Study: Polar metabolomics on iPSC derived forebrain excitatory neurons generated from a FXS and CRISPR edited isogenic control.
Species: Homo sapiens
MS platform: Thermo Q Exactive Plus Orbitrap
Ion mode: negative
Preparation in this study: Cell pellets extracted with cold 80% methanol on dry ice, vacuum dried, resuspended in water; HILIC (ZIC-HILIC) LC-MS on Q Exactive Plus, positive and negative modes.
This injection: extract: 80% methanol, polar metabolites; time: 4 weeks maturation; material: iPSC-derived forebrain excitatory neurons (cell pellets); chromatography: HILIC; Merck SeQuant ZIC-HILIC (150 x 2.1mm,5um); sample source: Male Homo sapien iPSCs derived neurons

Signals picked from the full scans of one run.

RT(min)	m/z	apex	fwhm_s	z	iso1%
7.00	114.095	6.4e4	7	-	-
7.00	258.099	5.5e4	11	-	-
7.00	133.991	4.9e4	19	-	-
7.00	192.066	4.3e4	9	-	-
7.00	124.006	3.7e4	6	-	-
7.00	419.155	3.5e4	12	1	14
7.00	220.101	3.4e4	13	-	-
7.00	170.072	3.4e4	7	-	-
7.00	273.111	3.2e4	10	-	-
7.02	198.088	4.5e4	13	-	-
7.02	341.109	4.3e4	37	-	-
7.02	181.051	3.7e4	9	-	-
7.03	301.077	8.5e4	13	1	6
7.07	185.154	4.4e4	32	-	-
7.07	117.055	3.2e4	9	-	-
7.09	283.069	3.2e4	13	-	-
7.14	238.080	5.9e4	13	-	-
7.14	130.050	4.2e4	25	-	-
7.17	229.048	8.5e4	14	-	-
7.19	117.019	1.0e5	9	-	-
7.19	151.039	4.5e4	43	-	-
7.19	226.085	3.4e4	3	-	-
7.21	197.083	6.0e4	17	-	-
7.21	122.966	5.3e4	27	-	-
7.21	222.915	3.7e4	18	-	-
7.24	228.932	1.1e5	17	-	-
7.24	170.046	7.8e4	16	-	-
7.24	177.041	7.2e4	16	-	-
7.24	172.070	5.3e4	33	-	-
7.24	79.029	4.4e4	20	-	-
7.24	187.081	4.2e4	6	-	-
7.24	153.066	4.0e4	9	-	-
7.24	174.954	3.8e4	17	-	-
7.24	124.039	3.7e4	27	-	-
7.24	188.939	3.7e4	12	-	-
7.24	140.965	3.7e4	6	-	-
7.24	126.055	3.6e4	26	-	-
7.24	108.044	3.5e4	23	-	-
7.26	162.959	1.8e5	22	-	-
7.26	117.019	1.7e5	6	-	-
7.26	147.030	1.4e5	13	-	-
7.26	143.036	9.1e4	13	-	-
7.26	156.942	8.4e4	20	-	-
7.26	74.992	7.7e4	32	-	-
7.26	158.054	7.3e4	33	-	-
7.26	122.024	6.5e4	226	-	-
7.26	118.004	5.8e4	33	-	-
7.26	190.062	5.8e4	14	-	-
7.26	144.019	5.5e4	33	-	-
7.26	94.040	5.3e4	14	-	-
7.26	189.041	5.3e4	32	-	-
7.26	207.088	5.1e4	13	-	-
7.26	197.057	5.1e4	19	-	-
7.26	195.067	5.0e4	13	-	-
7.26	119.035	4.9e4	13	-	-
7.26	93.045	4.8e4	9	-	-
7.26	121.059	4.7e4	6	-	-
7.26	181.051	4.6e4	13	-	-
7.26	119.043	4.6e4	26	-	-
7.26	270.111	4.3e4	4	-	-
7.26	231.100	4.2e4	7	-	-
7.26	160.070	4.1e4	17	-	-
7.26	135.038	4.1e4	12	-	-
7.26	263.105	4.0e4	4	-	-
7.26	240.871	4.0e4	29	-	-
7.26	147.055	3.9e4	17	-	-
7.26	189.089	3.7e4	16	-	-
7.26	237.871	3.3e4	10	-	-
7.26	252.089	3.3e4	12	-	-
7.29	100.984	9.2e4	97	-	-
7.29	187.073	4.4e4	17	-	-
7.29	72.008	3.9e4	26	-	-
7.29	312.012	3.8e4	17	-	-
7.29	151.076	3.3e4	12	-	-
7.29	268.925	3.1e4	14	-	-
7.31	123.901	7.8e4	12	-	-
7.31	90.932	6.6e4	19	-	-
7.31	84.019	4.3e4	14	-	-
7.31	80.010	3.3e4	23	-	-
7.31	292.892	3.2e4	4	-	-
7.33	90.970	1.9e5	88	-	-
7.33	287.052	1.1e5	12	1	18
7.33	220.007	5.8e4	4	-	-
7.33	158.081	3.3e4	13	-	-
7.36	158.126	3.2e4	38	-	-
7.38	94.037	3.8e4	22	-	-
7.38	100.003	3.8e4	16	-	-
7.38	187.081	3.5e4	17	-	-
7.41	255.822	4.0e4	4	-	-
7.41	257.819	3.3e4	6	-	-
7.43	221.997	9.7e4	7	-	-
7.43	224.013	4.0e4	6	-	-
7.43	142.916	3.7e4	6	-	-
7.46	168.835	1.3e5	16	-	-
7.46	169.833	1.0e5	17	-	-
7.46	167.836	5.7e4	6	-	-
7.46	171.831	5.7e4	19	-	-
7.46	197.021	3.9e4	9	-	-
7.46	174.828	3.4e4	6	-	-
7.46	216.036	3.4e4	10	-	-
